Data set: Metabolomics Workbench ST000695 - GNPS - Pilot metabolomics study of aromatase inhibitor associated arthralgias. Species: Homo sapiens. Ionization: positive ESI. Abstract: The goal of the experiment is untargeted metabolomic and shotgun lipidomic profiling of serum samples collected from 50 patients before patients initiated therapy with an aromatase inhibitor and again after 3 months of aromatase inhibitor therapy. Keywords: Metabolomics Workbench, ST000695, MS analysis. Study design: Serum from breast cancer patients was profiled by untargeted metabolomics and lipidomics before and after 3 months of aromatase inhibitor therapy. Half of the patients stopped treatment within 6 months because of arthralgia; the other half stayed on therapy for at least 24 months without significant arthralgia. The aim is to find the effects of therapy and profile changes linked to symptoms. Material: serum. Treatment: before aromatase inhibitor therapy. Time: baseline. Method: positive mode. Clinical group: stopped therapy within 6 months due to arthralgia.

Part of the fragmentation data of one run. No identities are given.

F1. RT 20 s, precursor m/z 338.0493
m/e,Rel. Int.
71.0343,0.190
73.0314,0.048
88.0593,0.164
90.0563,0.047
177.0331,1.000
179.0298,0.937
230.0345,0.035
232.0309,0.055
283.0348,0.036
285.0296,0.138

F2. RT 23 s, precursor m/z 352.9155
m/e,Rel. Int.
96.9209,0.101
112.8961,0.822
114.8926,0.944
136.9380,0.083
172.8536,0.138
236.8861,0.093
254.8541,0.209
270.8279,1.000
271.0035,0.073
278.8999,0.090

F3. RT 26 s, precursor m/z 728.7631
m/e,Rel. Int.
292.8743,1.000
294.8739,0.730
300.9450,0.688
434.8450,0.552
450.8081,0.646
532.8201,0.626
548.7791,0.590
564.9197,0.555
630.8157,0.574
728.7621,0.887

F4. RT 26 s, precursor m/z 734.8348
m/e,Rel. Int.
276.9035,0.140
292.8763,0.651
300.9466,0.194
316.9203,0.187
456.8785,0.216
472.8449,0.186
554.8499,0.316
570.8268,0.302
636.8698,0.208
734.8370,1.000

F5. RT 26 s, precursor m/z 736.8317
m/e,Rel. Int.
136.9397,0.245
292.8776,0.404
294.8706,0.794
300.9520,0.364
316.9220,0.351
458.8839,0.370
474.8494,0.342
556.8615,0.686
638.8549,0.227
736.8367,1.000

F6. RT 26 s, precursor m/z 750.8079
m/e,Rel. Int.
292.8763,0.721
308.8468,0.191
316.9170,0.225
472.8520,0.433
480.9258,0.199
488.8319,0.196
554.8488,0.374
570.8262,0.829
652.8411,0.432
750.8087,1.000

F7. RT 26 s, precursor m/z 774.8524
m/e,Rel. Int.
218.9427,0.240
234.9180,0.209
300.9462,0.209
316.9187,0.760
480.9222,0.247
496.9002,0.617
578.9017,0.559
594.8755,0.630
676.8754,0.350
774.8525,1.000

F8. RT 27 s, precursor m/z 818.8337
m/e,Rel. Int.
294.8701,0.245
300.9467,0.167
316.9260,0.173
458.8781,0.181
540.8796,0.259
556.8517,0.322
638.8622,0.368
720.8659,0.192
769.4462,0.270
818.8374,1.000

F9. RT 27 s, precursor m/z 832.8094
m/e,Rel. Int.
292.8763,0.366
316.9221,0.160
332.8943,0.090
456.8799,0.240
472.8572,0.276
554.8611,0.301
570.8328,0.175
652.8287,0.197
734.8383,0.321
832.8203,1.000

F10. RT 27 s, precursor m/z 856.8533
m/e,Rel. Int.
300.9466,0.219
316.9203,0.493
480.9240,0.464
496.9027,0.384
562.9306,0.205
578.9014,0.730
594.8710,0.234
676.8751,0.351
758.8789,0.483
856.8582,1.000

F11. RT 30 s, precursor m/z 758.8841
m/e,Rel. Int.
300.9414,0.504
316.9226,0.391
382.9536,0.280
398.9184,0.324
480.9212,0.356
480.9537,0.251
496.8927,0.253
578.9019,0.771
714.8784,0.204
758.8738,1.000

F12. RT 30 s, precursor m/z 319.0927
m/e,Rel. Int.
94.9307,0.135
136.9402,0.610
138.9391,1.000
160.8997,0.067
176.8775,0.064
218.9422,0.322
220.9425,0.522
236.9115,0.148
237.0930,0.082
274.9106,0.306
